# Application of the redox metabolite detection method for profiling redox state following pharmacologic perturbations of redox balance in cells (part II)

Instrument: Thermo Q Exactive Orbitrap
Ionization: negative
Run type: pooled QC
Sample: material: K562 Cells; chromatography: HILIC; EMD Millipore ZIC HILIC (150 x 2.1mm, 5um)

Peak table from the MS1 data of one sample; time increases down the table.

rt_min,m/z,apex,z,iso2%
5.04,345.001,2.7e5,-,-
5.04,257.952,2.6e5,-,-
5.04,530.018,2.3e5,-,-
5.07,196.041,6.4e5,-,-
5.07,180.993,5.9e5,-,-
5.07,395.995,5.5e5,-,-
5.07,158.998,4.7e5,-,-
5.07,258.008,2.4e5,-,-
5.11,103.040,8.3e5,-,-
5.11,363.017,6.5e5,-,-
5.11,365.992,6.4e5,-,-
5.11,270.043,5.5e5,-,-
5.11,122.001,4.8e5,-,-
5.11,834.906,4.2e5,-,-
5.11,372.957,2.8e5,-,-
5.11,307.004,2.7e5,-,-
5.11,226.084,2.6e5,-,-
5.11,395.059,2.6e5,-,-
5.13,230.019,3.5e5,-,-
5.15,91.022,8.0e5,-,-
5.15,84.332,5.8e5,-,-
5.15,199.171,5.5e5,-,-
5.15,84.331,4.7e5,-,-
5.15,123.009,4.5e5,-,-
5.15,228.024,3.9e5,-,-
5.15,395.023,2.4e5,-,-
5.15,84.444,2.0e5,-,-
5.15,594.980,1.9e5,-,-
5.15,220.008,1.8e5,-,-
5.16,278.012,4.5e5,-,-
5.18,200.011,7.1e5,-,-
5.18,274.006,6.1e5,-,-
5.18,187.022,5.3e5,-,-
5.18,274.998,4.7e5,-,-
5.18,91.040,4.5e5,-,-
5.18,320.007,4.1e5,-,-
5.18,199.023,3.9e5,-,-
5.18,228.001,3.5e5,-,-
5.18,395.179,2.8e5,-,-
5.18,394.760,2.7e5,-,-
5.18,233.155,2.7e5,-,-
5.18,322.989,1.8e5,-,-
5.18,463.921,1.8e5,-,-
5.18,326.188,1.7e5,-,-
5.18,278.020,1.2e5,-,-
5.20,278.983,1.1e5,-,-
5.22,729.998,3.3e5,-,-
5.22,762.968,2.7e5,-,-
5.22,129.056,2.6e5,-,-
5.22,417.951,2.5e5,-,-
5.22,90.750,1.6e5,-,-
5.22,299.035,1.2e5,-,-
5.25,171.139,4.2e5,-,-
5.25,781.955,2.5e5,-,-
5.25,297.153,2.5e5,-,-
5.25,257.963,2.4e5,-,-
5.25,253.218,1.9e5,-,-
5.25,385.979,1.8e5,-,-
5.29,625.952,4.1e5,1,-
5.29,80.780,2.7e5,-,-
5.29,218.024,2.2e5,-,-
5.29,422.230,1.4e5,-,-
5.29,279.233,1.2e5,-,-
5.29,496.887,9.0e4,-,-
5.29,250.145,7.6e4,-,-
5.31,239.060,1.0e5,-,-
5.32,780.952,7.2e5,-,-
5.32,185.112,1.9e5,-,-
5.32,284.268,1.5e5,-,-
5.32,561.991,1.5e5,-,-
5.32,277.944,1.5e5,-,-
5.32,135.986,1.4e5,-,-
5.32,328.046,1.4e5,-,-
5.32,242.177,7.1e4,-,-
5.36,131.084,4.4e5,-,-
5.36,115.077,4.4e5,-,-
5.36,80.965,2.8e5,-,-
5.36,80.779,2.3e5,-,-
5.36,297.047,1.5e5,-,-
5.36,228.205,1.2e5,-,-
5.36,225.034,9.3e4,-,-
5.36,265.057,8.2e4,-,-
5.36,297.244,7.9e4,-,-
5.38,555.022,4.5e5,1,-
5.39,462.919,8.4e5,-,-
5.39,130.093,6.9e5,-,-
5.39,89.002,4.1e5,-,-
5.39,425.989,3.4e5,-,-
5.39,256.237,2.3e5,-,-
5.39,229.977,1.9e5,-,-
5.39,427.940,1.6e5,-,-
5.39,272.999,1.2e5,-,-
5.39,278.020,8.7e4,-,-
5.43,586.994,5.5e5,1,7
5.43,73.030,5.2e5,-,-
5.43,147.030,4.7e5,-,-
5.43,339.201,4.6e5,-,-
5.43,89.015,4.0e5,-,-
5.43,366.002,1.6e5,-,-
5.43,250.145,1.4e5,-,-
5.43,459.328,1.4e5,-,-
5.43,574.083,1.2e5,-,-
5.43,230.982,7.2e4,-,-
5.47,384.976,9.2e5,-,-
5.47,593.978,3.4e5,-,-
5.47,802.935,2.7e5,-,-
5.47,257.089,2.7e5,-,-
5.47,245.030,1.9e5,-,-
5.47,428.933,1.4e5,-,-
5.47,258.079,1.3e5,-,-
5.47,336.021,1.2e5,-,-
5.47,378.971,8.3e4,-,-
5.49,286.920,3.6e5,-,-
5.50,89.029,9.2e5,-,-
5.50,322.686,1.2e5,-,-
5.50,294.994,9.5e4,-,-
5.50,235.135,9.1e4,-,-
5.50,627.951,7.0e4,-,-
5.54,89.002,5.9e5,-,-
5.54,89.031,4.2e5,-,-
5.54,264.161,1.7e5,-,-
5.54,551.042,1.5e5,-,-
5.54,88.909,1.3e5,-,-
5.54,258.000,1.1e5,-,-
5.54,223.028,7.7e4,-,-
5.56,598.082,1.7e5,-,-
5.57,342.097,3.1e5,2,-
5.57,165.041,2.6e5,-,-
5.57,179.056,2.2e5,-,-
5.57,566.111,1.7e5,-,-
5.57,424.968,1.5e5,-,-
5.57,496.887,1.1e5,-,-
5.57,343.968,1.1e5,-,-
5.57,218.103,9.5e4,-,-
5.57,363.012,8.2e4,-,-
5.57,224.083,7.0e4,-,-
5.57,233.982,7.0e4,-,-
5.61,71.014,6.6e5,-,-
5.61,89.014,6.3e5,-,-
5.61,89.034,5.9e5,-,-
5.61,118.005,3.1e5,-,-
5.61,583.016,2.8e5,-,-
5.61,288.918,1.8e5,-,-
5.61,288.041,1.8e5,-,-
5.61,239.140,1.8e5,-,-
5.61,225.034,1.1e5,-,-
5.61,492.896,9.6e4,-,-
5.61,620.066,9.5e4,-,-
5.61,336.328,9.3e4,-,-
5.61,599.086,8.7e4,-,-
5.61,244.974,7.9e4,-,-
5.61,226.083,6.6e4,-,-
5.61,275.972,5.8e4,-,-
5.64,263.041,4.2e5,-,-
5.64,300.112,1.1e5,-,-
5.64,340.204,9.6e4,-,-
5.64,309.102,8.1e4,-,-
5.68,89.016,5.0e5,-,-
5.68,100.986,2.8e5,-,-
5.68,89.008,1.9e5,-,-
5.68,585.981,1.8e5,-,-
5.68,89.043,1.6e5,-,-
5.68,89.009,1.4e5,-,-
5.68,312.173,1.1e5,-,-
5.68,239.060,1.0e5,-,-
5.68,292.192,9.2e4,-,-
5.68,265.148,9.1e4,-,-
5.68,394.909,8.8e4,-,-
5.68,598.976,6.9e4,-,-
5.68,457.944,6.7e4,-,-
5.68,287.022,6.3e4,-,-
5.68,596.062,5.7e4,-,-
5.72,93.035,1.3e5,-,-
5.72,221.155,8.8e4,-,-
5.72,257.995,8.7e4,-,-
5.72,426.993,8.4e4,-,-
5.72,419.988,8.4e4,-,-
5.72,256.029,7.0e4,-,-
5.72,472.942,6.2e4,-,-
5.75,235.122,3.6e5,-,-
5.75,372.958,2.5e5,-,-
5.75,130.094,2.0e5,-,-
5.75,178.992,1.6e5,-,-
5.75,250.145,1.4e5,-,-
5.75,115.021,1.4e5,-,-
5.75,213.982,1.4e5,-,-
5.75,340.204,1.3e5,-,-
5.75,148.994,1.1e5,-,-
5.75,242.176,1.0e5,-,-
5.75,349.059,8.6e4,-,-
5.75,306.968,8.6e4,-,-
5.75,226.084,8.5e4,-,-
5.75,261.150,7.4e4,-,-
5.75,223.029,7.4e4,-,-
5.75,394.917,7.0e4,-,-
5.75,289.102,6.9e4,-,-
5.75,299.035,6.9e4,-,-
5.75,321.162,6.4e4,-,-
5.75,270.975,6.0e4,-,-
5.79,137.105,9.6e5,-,-
5.79,584.978,6.4e5,-,-
5.79,221.012,5.6e5,-,-
5.79,289.038,5.1e5,-,-
5.79,247.063,2.9e5,-,-
5.79,458.903,2.8e5,-,-
5.79,89.003,2.7e5,-,-
5.79,89.018,2.3e5,-,-
5.79,131.084,2.3e5,-,-
5.79,143.072,1.6e5,-,-
5.79,151.040,1.5e5,-,-
5.79,185.112,1.4e5,-,-
5.79,288.930,1.3e5,-,-
5.79,459.328,1.3e5,-,-
5.79,288.054,1.1e5,-,-
5.79,239.060,1.1e5,-,-
5.79,418.942,1.1e5,-,-
5.79,522.912,8.2e4,-,-
5.79,382.966,7.9e4,-,-
5.79,249.150,7.2e4,-,-
5.79,319.598,6.4e4,-,-
5.79,297.912,6.1e4,-,-
5.79,379.098,5.6e4,-,-
5.81,334.096,8.6e4,-,-
5.81,235.134,6.3e4,-,-
5.82,237.125,7.9e5,-,-
5.82,456.940,2.8e5,-,-
5.82,294.994,1.9e5,-,-
5.82,628.038,1.2e5,-,-
5.82,208.077,1.0e5,-,-
5.82,130.127,1.0e5,-,-
5.82,606.960,9.0e4,-,-
5.82,246.067,8.9e4,-,-
5.82,168.082,8.1e4,-,-
5.82,218.104,6.1e4,-,-
5.82,221.082,5.8e4,-,-
5.86,130.082,4.4e5,-,-
5.86,293.176,4.1e5,1,-
5.86,146.046,3.6e5,-,-
5.86,178.072,2.7e5,-,-
5.86,167.994,1.5e5,-,-
5.86,297.883,1.3e5,-,-
5.86,137.941,1.3e5,-,-
5.86,422.231,1.3e5,-,-
5.86,89.139,1.1e5,-,-
5.86,205.160,1.0e5,-,-
5.86,304.104,7.4e4,-,-
5.86,534.026,7.0e4,-,-
5.86,227.005,6.6e4,-,-
5.86,267.074,6.3e4,-,-
5.86,238.109,5.8e4,-,-
5.86,262.098,5.7e4,-,-
5.86,234.158,5.6e4,-,-
5.88,480.073,1.2e5,-,-
5.90,116.072,4.8e5,-,-
5.90,169.098,2.3e5,-,-
5.90,263.094,1.6e5,1,-
5.90,230.990,8.9e4,-,-
5.90,193.008,5.9e4,-,-
5.93,165.077,6.3e5,-,-
5.93,99.009,3.0e5,-,-
5.93,187.098,1.1e5,-,-
5.93,90.971,1.0e5,-,-
5.93,365.091,1.0e5,-,-
5.93,269.249,1.0e5,-,-
5.93,208.986,7.6e4,-,-
5.93,123.902,7.4e4,-,-
5.93,72.993,7.3e4,-,-
5.93,261.062,7.1e4,-,-
5.93,179.989,6.6e4,-,-
5.93,426.968,6.2e4,-,-
5.93,169.124,5.9e4,-,-
5.97,143.108,8.6e5,-,-
5.97,121.030,6.0e5,-,-
5.97,116.929,3.1e5,-,-
5.97,168.050,7.9e4,-,-
5.97,813.926,6.9e4,-,-
5.97,265.057,6.2e4,-,-
5.97,292.192,6.1e4,-,-
5.97,394.759,5.9e4,-,-
5.97,122.968,5.8e4,-,-
6.00,129.092,2.3e5,-,-
6.00,460.901,1.2e5,-,-
6.00,170.997,1.2e5,-,-
6.00,525.119,1.1e5,-,-
6.00,415.010,7.9e4,-,-
6.00,137.036,6.8e4,-,-
6.00,297.912,6.4e4,-,-
6.00,167.058,5.9e4,-,-
6.04,226.997,3.2e5,1,-
6.04,322.060,1.0e5,-,-
6.04,174.077,9.8e4,-,-
6.04,185.155,9.2e4,-,-
6.04,235.040,7.6e4,-,-
6.04,628.943,7.3e4,-,-
6.06,429.153,1.3e5,1,-
6.06,399.082,6.2e4,-,-
6.06,335.148,5.7e4,-,-
6.08,225.065,3.7e5,-,-
6.08,340.071,1.4e5,1,-
6.08,643.022,1.0e5,1,-
6.08,78.986,8.6e4,-,-
6.08,287.008,8.1e4,-,-
6.08,105.046,7.7e4,-,-
6.08,114.936,6.3e4,-,-
6.08,105.936,5.7e4,-,-
6.08,199.991,5.6e4,-,-
6.08,188.036,5.6e4,-,-
6.08,376.090,5.6e4,-,-
6.11,214.120,4.9e5,-,-
6.11,135.971,3.3e5,-,-
6.11,347.027,2.9e5,1,-
6.11,354.108,2.0e5,1,-
6.11,128.030,1.5e5,-,-
6.11,228.994,1.1e5,-,-
6.11,166.023,9.6e4,-,-
6.11,154.088,8.0e4,-,-
6.11,100.041,7.7e4,-,-
6.11,96.970,5.8e4,-,-
6.11,213.150,5.8e4,-,-
6.11,194.991,5.6e4,-,-
6.15,154.058,3.5e5,-,-
6.15,324.034,1.5e5,-,-
6.15,116.051,1.4e5,-,-
6.15,102.020,1.3e5,-,-
6.15,608.976,1.3e5,1,-
6.15,88.004,1.1e5,-,-
6.15,349.059,8.1e4,-,-
6.15,355.053,8.1e4,-,-
6.15,177.041,6.7e4,-,-
6.15,193.024,6.3e4,-,-
6.15,204.080,6.0e4,-,-
6.15,250.034,5.6e4,-,-
6.15,113.025,5.6e4,-,-
6.18,112.988,3.4e5,-,-
6.18,567.973,1.2e5,-,-
6.18,288.061,6.5e4,-,-
6.20,290.945,7.0e4,-,-
6.22,233.031,7.3e5,1,-
6.22,145.014,1.9e5,-,-
6.22,268.044,1.1e5,-,-
6.22,237.008,1.0e5,-,-
6.26,342.097,4.7e5,2,-
6.26,256.020,1.4e5,-,-
6.26,190.010,8.7e4,-,-
6.26,210.039,6.7e4,-,-
6.28,501.925,1.1e5,1,-
6.29,333.092,4.7e5,1,4
6.29,685.205,4.7e5,1,11
6.29,272.026,8.9e4,-,-
6.29,280.044,8.4e4,-,-
6.29,201.997,7.5e4,-,-
6.29,396.088,6.5e4,-,-
6.31,411.128,1.1e5,1,-
6.33,213.013,8.1e5,-,-
6.33,253.032,2.2e5,-,-
6.33,364.038,1.9e5,-,-
6.33,301.042,1.3e5,-,-
6.33,221.105,8.2e4,-,-
6.33,273.076,7.9e4,-,-
6.33,234.995,7.0e4,-,-
6.33,342.045,6.6e4,-,-
6.33,358.022,5.9e4,-,-
6.35,471.951,8.7e4,-,-
6.36,115.077,4.6e5,-,-
6.36,430.085,4.0e5,1,-
6.36,181.072,3.6e5,-,-
6.36,270.102,1.5e5,-,-
6.36,579.001,1.1e5,-,-
6.36,283.086,1.0e5,-,-
6.36,581.110,1.0e5,-,-
6.36,352.214,9.5e4,-,-
6.36,334.079,8.1e4,-,-
6.36,422.005,7.2e4,-,-
6.36,228.205,7.0e4,-,-
6.36,277.944,6.9e4,-,-
6.36,689.027,5.7e4,-,-
6.38,319.079,5.7e5,1,-
6.38,584.978,2.2e5,1,-
6.38,322.115,1.1e5,-,-
6.38,425.004,6.4e4,-,-
6.38,516.001,5.6e4,-,-
6.40,227.961,8.9e5,-,-
6.40,774.959,7.4e5,1,-
6.40,229.959,6.6e5,-,-
6.40,452.096,5.8e5,1,-
6.40,782.951,5.7e5,1,-
6.40,311.169,5.6e5,-,-
6.40,790.944,5.6e5,-,-
6.40,442.968,5.3e5,-,-
6.40,121.051,5.3e5,-,-
6.40,182.010,4.3e5,-,-
6.40,408.106,3.7e5,1,-
6.40,176.057,3.5e5,-,-
6.40,557.020,3.4e5,1,-
6.40,537.998,3.3e5,1,-
6.40,408.091,3.2e5,-,-
6.40,464.917,3.1e5,-,-
6.40,342.984,2.9e5,-,-
6.40,379.016,2.5e5,-,-
6.40,253.050,2.2e5,-,-
